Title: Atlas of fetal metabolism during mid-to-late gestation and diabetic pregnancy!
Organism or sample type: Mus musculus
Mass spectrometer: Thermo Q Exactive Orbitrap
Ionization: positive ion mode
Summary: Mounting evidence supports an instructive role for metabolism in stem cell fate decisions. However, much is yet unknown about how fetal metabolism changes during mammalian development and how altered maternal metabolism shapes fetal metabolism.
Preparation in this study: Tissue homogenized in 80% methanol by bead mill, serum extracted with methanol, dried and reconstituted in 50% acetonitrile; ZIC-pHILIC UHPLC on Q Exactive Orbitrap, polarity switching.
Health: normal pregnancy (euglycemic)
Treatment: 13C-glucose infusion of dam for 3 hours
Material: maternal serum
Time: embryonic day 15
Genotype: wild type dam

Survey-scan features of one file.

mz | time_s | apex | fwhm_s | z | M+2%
219.9821 | 950 | 4.5e4 | 123 | - | -
296.9249 | 950 | 4.0e4 | 74 | - | -
126.0524 | 950 | 2.0e4 | 74 | - | -
266.9137 | 950 | 1.0e4 | 63 | - | -
142.0261 | 950 | 8.9e3 | 63 | - | -
258.9790 | 950 | 7.3e3 | 130 | - | -
240.9176 | 950 | 6.5e3 | 105 | - | -
338.8933 | 950 | 4.7e3 | 21 | - | -
158.1646 | 950 | 4.4e3 | 25 | - | -
119.0395 | 953 | 7.7e4 | 148 | - | -
222.9455 | 953 | 8.8e3 | 105 | - | -
102.0130 | 953 | 6.7e3 | 130 | - | -
252.0481 | 953 | 5.8e3 | 105 | - | -
218.0418 | 953 | 5.6e3 | 53 | - | -
195.9823 | 957 | 3.4e4 | 98 | - | -
378.8728 | 957 | 1.5e4 | 49 | - | -
180.9034 | 957 | 1.1e4 | 193 | - | -
146.9251 | 957 | 1.1e4 | 67 | - | -
187.0959 | 957 | 4.9e3 | 67 | - | -
239.0130 | 957 | 4.2e3 | 35 | - | -
196.9663 | 961 | 1.3e4 | 102 | - | -
458.8840 | 961 | 1.2e4 | 49 | - | -
178.9682 | 961 | 1.0e4 | 77 | - | -
440.8739 | 961 | 9.9e3 | 63 | - | -
212.0732 | 961 | 9.0e3 | 28 | - | -
544.8020 | 961 | 8.1e3 | 31 | - | -
173.1280 | 961 | 7.8e3 | 190 | - | -
160.9009 | 961 | 7.8e3 | 116 | - | -
272.0319 | 961 | 4.9e3 | 60 | - | -
144.9270 | 964 | 1.6e5 | 46 | - | -
164.9296 | 964 | 8.3e4 | 70 | - | -
218.9479 | 964 | 4.1e4 | 46 | - | -
340.9144 | 964 | 3.1e4 | 77 | - | -
212.0628 | 964 | 3.0e4 | 94 | - | -
362.8962 | 964 | 2.8e4 | 35 | - | -
406.8858 | 964 | 2.5e4 | 35 | - | -
296.0503 | 964 | 2.2e4 | 49 | - | -
422.8628 | 964 | 2.2e4 | 60 | - | -
524.8555 | 964 | 1.7e4 | 31 | - | -
340.0399 | 964 | 1.5e4 | 66 | - | -
384.9039 | 964 | 1.4e4 | 60 | - | -
159.9952 | 964 | 1.4e4 | 57 | - | -
120.0235 | 964 | 1.2e4 | 151 | - | -
306.9271 | 964 | 1.2e4 | 42 | - | -
462.8558 | 964 | 1.1e4 | 38 | - | -
608.8375 | 964 | 9.8e3 | 21 | - | -
522.8214 | 964 | 7.6e3 | 56 | - | -
246.9221 | 964 | 7.2e3 | 60 | - | -
278.9268 | 964 | 6.5e3 | 39 | - | -
224.1275 | 964 | 6.1e3 | 190 | - | -
400.8549 | 964 | 6.1e3 | 35 | - | -
200.9501 | 964 | 5.4e3 | 25 | - | -
184.9194 | 968 | 6.4e4 | 38 | - | -
250.8907 | 968 | 3.4e4 | 32 | - | -
186.9113 | 968 | 3.0e4 | 42 | - | -
262.9370 | 968 | 1.5e4 | 39 | - | -
204.9220 | 968 | 1.4e4 | 42 | - | -
328.9087 | 968 | 1.4e4 | 28 | - | -
284.9191 | 968 | 1.3e4 | 25 | - | -
528.8273 | 968 | 1.2e4 | 35 | - | -
450.8492 | 968 | 9.7e3 | 18 | - | -
384.8783 | 968 | 8.9e3 | 25 | - | -
490.8679 | 968 | 8.8e3 | 25 | - | -
424.0218 | 968 | 8.7e3 | 28 | - | -
225.9665 | 968 | 8.0e3 | 35 | - | -
248.9113 | 968 | 7.8e3 | 28 | - | -
188.0266 | 968 | 7.1e3 | 46 | - | -
300.9089 | 968 | 7.0e3 | 21 | - | -
228.9093 | 968 | 6.3e3 | 21 | - | -
300.8957 | 968 | 6.1e3 | 18 | - | -
692.8190 | 968 | 5.7e3 | 21 | - | -
252.0243 | 968 | 5.4e3 | 21 | - | -
366.8671 | 968 | 5.3e3 | 18 | - | -
300.2003 | 968 | 4.6e3 | 67 | - | -
163.0748 | 968 | 4.4e3 | 21 | - | -
226.9035 | 971 | 3.1e4 | 28 | - | -
266.8959 | 971 | 2.1e4 | 21 | - | -
362.0216 | 971 | 1.5e4 | 42 | - | -
402.0141 | 971 | 1.2e4 | 25 | - | -
306.9009 | 971 | 1.2e4 | 14 | - | -
542.8547 | 971 | 1.0e4 | 21 | - | -
356.8542 | 971 | 9.8e3 | 17 | - | -
310.9108 | 971 | 9.3e3 | 35 | - | -
270.8931 | 971 | 9.2e3 | 32 | - | -
332.8931 | 971 | 6.9e3 | 18 | - | -
550.8098 | 971 | 6.9e3 | 21 | - | -
356.8958 | 975 | 2.5e4 | 27 | - | -
444.8485 | 975 | 1.5e4 | 24 | - | -
141.1131 | 975 | 1.5e4 | 284 | - | -
145.0184 | 975 | 1.4e4 | 91 | - | -
163.0289 | 975 | 1.1e4 | 98 | - | -
506.8476 | 975 | 9.3e3 | 39 | - | -
612.8104 | 975 | 6.4e3 | 17 | - | -
144.0651 | 978 | 1.6e4 | 34 | - | -
117.1022 | 978 | 6.5e3 | 200 | - | -
121.0187 | 981 | 9.5e3 | 67 | - | -
405.1979 | 981 | 8.8e3 | 140 | - | -
122.0599 | 981 | 7.7e3 | 214 | - | -
142.0051 | 985 | 3.1e4 | 69 | - | -
140.9710 | 988 | 6.8e4 | 78 | - | -
184.9607 | 988 | 2.2e4 | 49 | - | -
256.0579 | 991 | 5.6e4 | 170 | - | -
180.9633 | 991 | 4.1e4 | 50 | - | -
102.0551 | 991 | 2.8e4 | 658 | - | -
168.8886 | 995 | 2.6e5 | 10 | - | -
378.8778 | 995 | 3.5e4 | 17 | - | -
685.8265 | 998 | 4.1e5 | 16 | - | -
168.9678 | 998 | 3.9e5 | 16 | - | -
169.0046 | 998 | 3.1e5 | 13 | - | -
168.9378 | 998 | 2.5e5 | 26 | - | -
727.8173 | 998 | 2.4e5 | 16 | 1 | -
128.9466 | 998 | 2.4e5 | 23 | - | -
168.9394 | 998 | 2.3e5 | 26 | - | -
128.9398 | 998 | 1.9e5 | 17 | - | -
234.9578 | 998 | 1.8e5 | 20 | - | -
128.9457 | 998 | 1.8e5 | 20 | - | -
831.8085 | 998 | 1.8e5 | 16 | - | -
853.7916 | 998 | 1.7e5 | 20 | - | -
528.8541 | 998 | 1.5e5 | 16 | - | -
234.9044 | 998 | 1.5e5 | 23 | - | -
612.8359 | 998 | 1.4e5 | 16 | - | -
915.7896 | 998 | 1.2e5 | 13 | - | -
398.8834 | 998 | 1.1e5 | 16 | - | -
937.7729 | 998 | 1.1e5 | 23 | - | -
633.3464 | 998 | 1.1e5 | 16 | - | -
623.8269 | 998 | 1.1e5 | 13 | - | -
444.8712 | 998 | 1.1e5 | 13 | - | -
235.0133 | 998 | 1.0e5 | 20 | - | -
296.9694 | 998 | 1.0e5 | 20 | - | -
928.7543 | 998 | 9.8e4 | 16 | - | -
497.8531 | 998 | 9.4e4 | 13 | - | -
104.0083 | 998 | 9.2e4 | 26 | - | -
274.9560 | 998 | 9.1e4 | 20 | - | -
475.8719 | 998 | 8.5e4 | 16 | - | -
484.8934 | 998 | 8.3e4 | 26 | - | -
979.7630 | 998 | 8.2e4 | 23 | - | -
581.8358 | 998 | 7.9e4 | 16 | - | -
318.9571 | 998 | 7.8e4 | 16 | - | -
318.8792 | 998 | 7.8e4 | 16 | - | -
644.3371 | 998 | 7.4e4 | 13 | - | -
957.7809 | 998 | 6.7e4 | 13 | - | -
885.2912 | 998 | 6.6e4 | 13 | 2 | -
252.9214 | 998 | 6.6e4 | 23 | - | -
780.7992 | 998 | 6.5e4 | 17 | - | -
801.3103 | 998 | 6.3e4 | 13 | - | -
948.7616 | 998 | 6.2e4 | 13 | - | -
212.0319 | 998 | 6.0e4 | 26 | - | -
812.3007 | 998 | 5.3e4 | 17 | - | -
927.2827 | 998 | 5.2e4 | 17 | - | -
206.9425 | 998 | 5.1e4 | 33 | - | -
379.9149 | 998 | 4.8e4 | 16 | - | -
864.7806 | 998 | 4.7e4 | 20 | - | -
169.9793 | 998 | 4.4e4 | 20 | - | -
862.8094 | 1001 | 4.1e5 | 20 | 1 | -
698.7906 | 1001 | 3.7e5 | 20 | - | -
842.7997 | 1001 | 3.3e5 | 16 | - | -
946.7912 | 1001 | 3.2e5 | 20 | - | -
906.7727 | 1001 | 3.2e5 | 16 | - | -
105.0424 | 1001 | 3.2e5 | 26 | - | -
601.8449 | 1001 | 3.2e5 | 16 | - | -
747.8267 | 1001 | 2.9e5 | 16 | 1 | -
559.8536 | 1001 | 2.6e5 | 16 | - | -
643.8356 | 1001 | 2.6e5 | 16 | - | -
211.9510 | 1001 | 2.5e5 | 23 | - | -
636.7905 | 1001 | 2.5e5 | 20 | - | -
789.8181 | 1001 | 2.2e5 | 16 | - | -
537.8719 | 1001 | 2.1e5 | 16 | - | -
760.7902 | 1001 | 1.9e5 | 20 | - | -
926.7828 | 1001 | 1.9e5 | 16 | - | -
782.7729 | 1001 | 1.8e5 | 20 | - | -
517.8632 | 1001 | 1.7e5 | 13 | - | -
769.8087 | 1001 | 1.7e5 | 20 | - | -
314.9013 | 1001 | 1.7e5 | 16 | - | -
811.7998 | 1001 | 1.7e5 | 16 | - | -
895.7816 | 1001 | 1.6e5 | 16 | - | -
70.3156 | 1001 | 1.6e5 | 16 | - | -
990.7548 | 1001 | 1.4e5 | 20 | - | -
317.9148 | 1001 | 1.4e5 | 16 | - | -
506.8720 | 1001 | 1.4e5 | 16 | - | -
664.3469 | 1001 | 1.3e5 | 16 | 2 | -
539.8447 | 1001 | 1.3e5 | 16 | - | -
696.8171 | 1001 | 1.2e5 | 16 | - | -
186.9559 | 1001 | 1.2e5 | 23 | - | -
873.7998 | 1001 | 1.2e5 | 20 | - | -
592.7992 | 1001 | 1.1e5 | 13 | - | -
622.3553 | 1001 | 1.1e5 | 16 | 2 | -
79.6469 | 1001 | 1.1e5 | 16 | - | -
190.9533 | 1001 | 1.1e5 | 23 | - | -
720.7722 | 1001 | 1.0e5 | 20 | - | -
455.8626 | 1001 | 1.0e5 | 16 | - | -
658.7710 | 1001 | 9.7e4 | 16 | - | -
675.3368 | 1001 | 9.2e4 | 16 | - | -
804.7541 | 1001 | 9.1e4 | 20 | - | -
717.3283 | 1001 | 8.8e4 | 13 | - | -
591.3555 | 1001 | 8.6e4 | 16 | 2 | -
77.2045 | 1001 | 8.5e4 | 16 | - | -
843.3006 | 1001 | 8.1e4 | 16 | - | -
707.8075 | 1001 | 8.0e4 | 17 | - | -
844.7721 | 1001 | 8.0e4 | 20 | - | -
706.3370 | 1001 | 7.6e4 | 16 | 2 | -
